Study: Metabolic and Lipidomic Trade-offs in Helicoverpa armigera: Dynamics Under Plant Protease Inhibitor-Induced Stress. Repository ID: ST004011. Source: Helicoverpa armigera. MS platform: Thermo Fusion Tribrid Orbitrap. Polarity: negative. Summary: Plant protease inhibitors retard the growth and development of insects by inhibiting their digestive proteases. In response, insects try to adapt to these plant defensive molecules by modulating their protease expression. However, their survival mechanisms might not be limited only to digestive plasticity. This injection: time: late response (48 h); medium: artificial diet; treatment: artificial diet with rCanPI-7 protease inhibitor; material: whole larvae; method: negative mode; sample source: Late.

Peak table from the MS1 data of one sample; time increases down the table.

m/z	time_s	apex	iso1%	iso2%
788.5096	303	1.1e4	-	-
362.1668	303	9.7e3	-	-
481.2997	305	3.1e4	30	-
436.8771	305	2.5e4	-	-
662.3659	305	2.1e4	35	-
798.3404	305	1.1e4	-	-
327.2905	305	1.1e4	-	-
540.3521	305	1.1e4	-	-
511.8850	305	9.9e3	-	-
296.8903	307	1.1e4	-	-
448.8599	307	9.9e3	-	-
370.2963	309	5.8e4	25	-
360.2676	309	5.1e4	29	31
444.8911	309	3.2e4	-	-
368.8896	309	2.6e4	-	-
759.4707	309	1.7e4	48	-
629.4405	309	1.4e4	-	-
622.4413	309	1.2e4	-	-
438.8742	309	1.1e4	-	-
428.9616	309	1.1e4	-	-
356.1298	310	3.5e4	-	-
375.2674	310	1.3e4	-	-
370.8867	310	1.1e4	-	-
506.3253	312	7.5e4	28	-
548.2973	312	4.9e4	32	-
616.2848	312	3.1e4	27	-
684.2724	312	2.7e4	29	-
819.4347	312	2.2e4	68	-
705.2875	312	1.7e4	-	-
570.8371	312	1.1e4	-	-
640.3708	314	8.5e4	34	-
737.3581	314	3.6e4	42	-
504.8646	314	3.1e4	-	-
752.2598	314	1.9e4	-	-
667.4071	314	1.5e4	-	-
759.3555	316	4.1e4	40	-
662.3914	316	1.6e4	-	-
820.2476	316	1.5e4	-	-
352.2857	316	1.5e4	-	-
429.3012	316	1.3e4	-	-
521.3404	316	1.2e4	-	-
364.8777	316	1.2e4	-	-
434.8623	316	9.9e3	-	-
638.8247	316	9.8e3	-	-
530.8667	318	2.9e4	-	-
426.3016	318	2.1e4	-	-
623.3503	318	1.1e4	-	-
428.1872	319	2.0e4	-	-
602.3484	321	2.8e4	42	-
539.3525	321	2.8e4	-	-
474.1926	321	2.8e4	-	-
464.8785	321	1.7e4	-	-
500.8529	321	1.6e4	-	-
542.1798	321	1.3e4	-	-
502.8499	321	1.0e4	-	-
360.9742	321	1.0e4	-	-
699.3357	323	5.6e4	43	-
353.1426	323	2.8e4	-	-
508.3409	323	2.4e4	29	-
412.1924	323	2.0e4	-	-
667.2653	323	1.7e4	-	-
665.3158	323	1.4e4	-	-
415.3218	323	1.2e4	-	-
464.1636	323	9.8e3	-	-
510.8815	325	9.0e4	-	-
398.1402	325	1.7e4	-	-
603.4273	325	1.5e4	-	-
704.8156	325	9.6e3	-	-
572.8521	326	3.1e4	-	-
512.8784	326	2.8e4	-	-
469.9131	326	2.2e4	-	-
708.8272	326	1.9e4	-	-
498.9157	326	1.8e4	-	-
432.8653	326	1.6e4	-	-
578.8692	328	7.6e4	-	-
306.9192	328	6.9e4	-	-
523.2736	328	4.8e4	36	-
580.8659	328	2.7e4	-	-
376.9036	328	2.5e4	-	-
409.2960	328	2.3e4	28	-
576.8642	328	2.3e4	-	-
401.9255	328	1.9e4	-	-
537.9007	328	1.9e4	-	-
333.9382	328	1.9e4	-	-
526.8558	328	1.7e4	-	-
605.8884	328	1.5e4	-	-
636.8285	328	1.4e4	-	-
772.8026	328	9.3e3	-	-
646.8570	330	4.7e4	13	36
640.8397	330	2.5e4	-	-
568.8408	330	1.8e4	-	-
662.8295	330	1.4e4	-	-
689.3545	330	1.2e4	50	-
390.8808	330	1.0e4	-	-
714.8443	332	4.0e4	-	-
565.3597	332	1.9e4	-	-
463.3432	332	1.4e4	-	-
634.8909	332	1.4e4	-	-
798.8038	332	9.3e3	-	-
782.8318	334	2.7e4	-	-
445.1900	334	1.9e4	-	-
622.7932	334	1.9e4	-	-
716.8409	334	1.5e4	-	-
240.9287	334	1.4e4	-	-
743.4384	334	1.3e4	-	-
724.8730	335	8.6e4	14	8
429.1951	335	8.5e4	23	-
650.8687	335	8.2e4	12	-
253.2173	335	4.4e4	16	-
260.8737	335	3.4e4	-	-
396.8910	335	2.7e4	-	-
583.4947	335	2.2e4	-	-
531.2764	335	1.9e4	-	-
532.8661	335	1.6e4	-	-
850.8194	335	1.6e4	-	-
667.5332	335	1.5e4	-	-
690.7808	335	1.4e4	-	-
776.8147	335	1.4e4	-	-
928.8353	335	1.2e4	-	-
295.1827	335	1.0e4	-	-
696.5259	335	9.9e3	-	-
771.3604	335	9.5e3	-	-
718.8561	337	5.9e4	18	-
792.8605	337	5.2e4	11	-
672.8595	337	3.5e4	-	-
786.8436	337	3.5e4	-	-
598.8545	337	2.9e4	-	-
740.8470	337	2.5e4	-	-
860.8478	337	2.2e4	-	-
854.8307	337	1.9e4	-	-
734.8297	337	1.8e4	-	-
808.8341	337	1.5e4	-	-
512.3598	337	1.4e4	-	-
379.9218	337	1.4e4	-	-
780.8269	337	1.1e4	-	-
802.8172	337	1.0e4	-	-
480.8012	337	9.9e3	-	-
876.8215	337	9.5e3	-	-
495.3154	339	3.5e4	31	-
522.9148	339	1.4e4	-	-
418.2813	339	1.4e4	-	-
490.1794	339	1.2e4	-	-
600.8536	339	1.1e4	-	-
421.2726	339	1.0e4	-	-
353.3062	339	1.0e4	-	-
479.3147	339	9.8e3	-	-
500.2082	341	6.3e4	25	-
587.2997	341	4.5e4	33	-
691.3318	341	4.0e4	42	-
568.1957	341	3.1e4	27	-
665.3170	341	2.5e4	36	-
717.3216	343	1.0e5	42	10
614.3188	343	4.6e4	-	-
989.2710	343	3.5e4	44	-
1057.2587	343	2.9e4	36	-
571.3177	343	2.4e4	-	-
847.2799	343	2.1e4	38	-
711.3049	343	2.0e4	35	-
639.3054	343	2.0e4	39	-
438.2078	343	1.9e4	-	-
707.2925	343	1.8e4	-	-
915.2673	343	1.7e4	-	-
513.3359	343	1.6e4	-	-
1125.2456	343	1.4e4	43	-
643.3171	343	1.2e4	-	-
513.3814	343	1.2e4	-	-
1051.2413	343	9.5e3	-	-
785.3091	344	8.4e4	42	10
853.2964	344	6.8e4	47	-
921.2838	344	4.9e4	36	-
779.2924	344	2.0e4	-	-
983.2541	344	1.5e4	-	-
775.2798	344	1.3e4	-	-
471.2059	344	1.1e4	-	-
625.4692	344	1.0e4	-	-
937.2577	344	9.5e3	-	-
979.2424	344	9.3e3	-	-
455.2111	346	6.5e4	19	-
715.3708	346	3.2e4	47	-
454.2030	348	3.9e4	-	-
418.8305	348	3.2e4	-	-
393.3201	348	3.0e4	-	-
526.8763	348	2.1e4	-	-
869.6518	348	1.7e4	44	-
582.3778	348	1.5e4	-	-
589.2964	348	1.1e4	-	-
533.1655	348	1.1e4	-	-
530.1661	348	1.1e4	-	-
784.4787	348	9.9e3	-	-
721.5382	350	5.8e4	49	10
609.5104	350	5.5e4	38	-
269.1396	350	1.3e4	-	-
707.4749	350	1.2e4	-	-
523.3642	350	1.2e4	-	-
297.1530	350	1.2e4	-	-
681.1411	350	1.1e4	-	-
734.4440	350	1.0e4	-	-
325.2385	351	9.6e4	19	-
310.9310	351	9.5e4	7	-
265.1480	351	7.8e4	12	-
347.2204	351	6.9e4	18	-
457.1130	351	5.7e4	20	39
609.4746	351	4.8e4	46	-
454.1137	351	4.1e4	-	-
455.1126	351	3.8e4	-	-
325.1843	351	3.7e4	24	-
451.1146	351	3.5e4	-	-
509.3310	351	3.3e4	26	-
559.4737	351	3.0e4	52	-
390.9014	351	3.0e4	-	-
299.9192	351	3.0e4	-	-
236.1054	351	2.8e4	-	-
485.2583	351	2.5e4	-	-
507.3154	351	2.5e4	35	-
453.1128	351	2.1e4	-	-
581.4556	351	1.8e4	-	-
282.8556	351	1.8e4	-	-
543.3002	351	1.7e4	-	-
719.5645	351	1.7e4	48	-
526.8666	351	1.6e4	-	-
857.5789	351	1.5e4	54	-
693.5488	351	1.5e4	43	-
427.1638	351	1.4e4	-	-
279.2239	351	1.4e4	-	-
619.1709	351	1.4e4	-	-
481.3537	351	1.2e4	-	-
412.2893	351	1.2e4	-	-
768.4830	351	1.2e4	-	-
594.8655	351	1.1e4	-	-
817.1166	351	1.1e4	-	-
891.1204	351	1.0e4	-	-
527.3381	351	1.0e4	-	-
479.2686	351	1.0e4	-	-
921.3930	351	9.6e3	-	-
536.8844	353	6.4e4	12	-
242.9435	353	6.2e4	-	-
309.1707	353	4.9e4	24	64
400.9093	353	4.6e4	-	-
466.1666	353	4.5e4	24	-
398.1322	353	4.5e4	-	-
285.2436	353	2.5e4	-	-
695.5226	353	2.2e4	-	-
341.1090	353	2.2e4	-	-
329.1526	353	2.2e4	-	-
390.8921	353	2.1e4	-	-
551.1830	353	2.0e4	-	-
627.4246	353	2.0e4	45	-
483.1954	353	1.9e4	-	-
294.9536	353	1.8e4	-	-
687.1579	353	1.5e4	-	-
534.1543	353	1.3e4	-	-
415.2080	353	1.2e4	-	-
749.1288	353	1.2e4	-	-
606.1364	353	1.1e4	-	-
823.1330	353	1.1e4	-	-
695.4128	353	9.8e3	-	-
468.8968	355	8.5e4	10	-
603.1143	355	4.5e4	36	-
557.1086	355	3.4e4	-	-
405.1613	355	3.4e4	21	-
545.3853	355	3.1e4	31	-
456.1141	355	2.8e4	-	-
458.8887	355	2.8e4	-	-
332.9219	355	2.7e4	-	-
587.4322	355	2.6e4	40	-
513.0640	355	2.4e4	-	-
254.9169	355	2.1e4	-	-
328.8611	355	2.0e4	-	-
474.2861	355	2.0e4	-	-
328.9037	355	1.7e4	-	-
328.1685	355	1.5e4	-	-
400.1294	355	1.5e4	-	-
405.2680	355	1.2e4	-	-
398.8866	355	9.5e3	-	-
485.0690	357	7.1e4	16	8
535.3563	357	5.8e4	36	28
254.9265	357	2.8e4	-	-
458.8793	357	2.0e4	-	-
804.2527	357	1.5e4	-	-
264.9345	357	1.2e4	-	-
279.2404	357	1.1e4	-	-
594.8541	357	1.0e4	-	-
779.6204	357	9.7e3	-	-
221.1546	357	9.5e3	-	-
658.3912	359	8.6e4	52	12
532.3023	359	4.5e4	25	-
350.8430	359	3.8e4	-	-
322.9138	359	3.5e4	-	-
354.3014	359	3.3e4	28	-
615.3112	359	3.1e4	39	-
600.2900	359	3.0e4	30	-
377.1640	359	2.8e4	-	-
642.3963	359	2.7e4	45	-
640.3343	359	2.5e4	33	-
489.3046	359	2.3e4	-	-
668.2775	359	2.2e4	41	-
637.3962	359	1.8e4	-	-
727.3706	359	1.7e4	37	-
447.1458	359	1.7e4	-	-
736.2652	359	1.6e4	40	-
755.1453	359	1.3e4	-	-
538.1488	359	1.3e4	-	-
311.2018	359	1.1e4	-	-
257.0519	359	1.0e4	-	-
395.1530	360	6.1e4	14	-
473.2828	360	5.2e4	-	-
515.3746	360	2.4e4	53	-
322.9045	360	2.2e4	-	-
554.8055	360	2.2e4	-	-
381.1629	360	1.3e4	-	-
414.1273	360	9.7e3	-	-
318.9521	360	9.6e3	-	-
299.2591	362	8.9e4	19	-
361.1633	362	4.1e4	20	-
521.9138	362	3.1e4	-	-
790.5253	362	1.1e4	-	-
615.3905	364	5.8e4	39	-
486.8181	364	2.7e4	-	-
919.4747	366	6.7e4	52	-
475.2889	366	3.0e4	29	-
511.3464	366	2.2e4	30	-
757.4536	367	3.5e4	43	-
333.9381	367	2.2e4	-	-
747.4244	367	1.7e4	42	45
711.4482	367	1.6e4	-	-
490.3303	369	2.7e4	28	-
458.8689	369	1.7e4	-	-
494.3254	369	1.4e4	-	-
941.4566	369	1.4e4	49	-
701.5120	371	3.8e4	47	15
402.3014	371	2.3e4	27	-
611.3440	371	1.6e4	-	-
613.4452	371	1.2e4	52	-
655.4431	371	1.1e4	-	-
345.1042	371	9.3e3	-	-
591.4636	373	7.7e4	42	10
645.3055	373	1.4e4	-	-
496.9493	373	1.1e4	-	-
300.9021	373	9.8e3	-	-
719.5223	375	3.1e4	46	-
577.3180	375	2.7e4	36	-
430.9283	375	1.8e4	-	-
723.5545	375	1.4e4	57	-
492.3460	375	1.2e4	-	-
428.9616	375	1.1e4	-	-
360.9741	375	1.0e4	-	-
369.3009	376	1.7e4	-	-
781.2806	376	9.6e3	-	-
477.3044	378	6.7e4	29	-
565.3747	378	4.3e4	31	-
599.3956	378	2.1e4	-	-
380.3169	378	1.6e4	-	-
380.1664	378	1.5e4	-	-
368.8895	380	2.6e4	-	-
408.1609	380	2.1e4	-	-
296.8902	380	1.4e4	-	-
590.9025	380	1.2e4	-	-
555.3457	380	1.2e4	44	-
637.4690	380	1.0e4	-	-
526.8558	382	2.0e4	-	-
634.8905	382	1.2e4	-	-
561.3580	383	5.1e4	32	-
675.3354	383	2.3e4	42	-
527.3743	383	2.2e4	33	-
551.3292	385	2.9e4	-	-
572.8520	385	2.8e4	-	-
436.8770	385	2.6e4	-	-
867.5955	385	1.5e4	63	-
638.8245	385	1.3e4	-	-
459.8843	385	9.9e3	-	-
444.8910	387	3.9e4	11	-
432.8652	387	2.3e4	-	-
567.2611	387	1.6e4	-	-
265.9507	387	1.3e4	-	-
1009.5898	387	1.1e4	69	-
994.5245	387	1.0e4	-	-
574.8490	387	9.4e3	-	-
718.8560	388	3.5e4	19	-
483.2786	388	3.3e4	-	-
376.9036	388	3.3e4	-	-
308.9162	388	3.2e4	-	-
782.8317	388	2.6e4	-	-
537.9005	388	2.3e4	-	-
635.4168	388	1.5e4	53	-
434.8622	388	1.4e4	-	-
734.8294	388	1.2e4	-	-
772.8030	388	1.1e4	-	-
390.8807	388	1.0e4	-	-
604.8720	390	4.5e4	-	-
504.8645	390	2.9e4	-	-
786.8435	390	2.3e4	21	-
475.3389	390	2.1e4	27	-
594.8431	390	1.8e4	-	-
926.5379	390	1.4e4	-	-
428.3170	390	1.3e4	-	-
784.8288	390	1.2e4	-	-
571.4008	390	1.1e4	-	-
646.8567	392	6.4e4	15	-
714.8441	392	4.0e4	16	35
589.9014	392	2.8e4	-	-
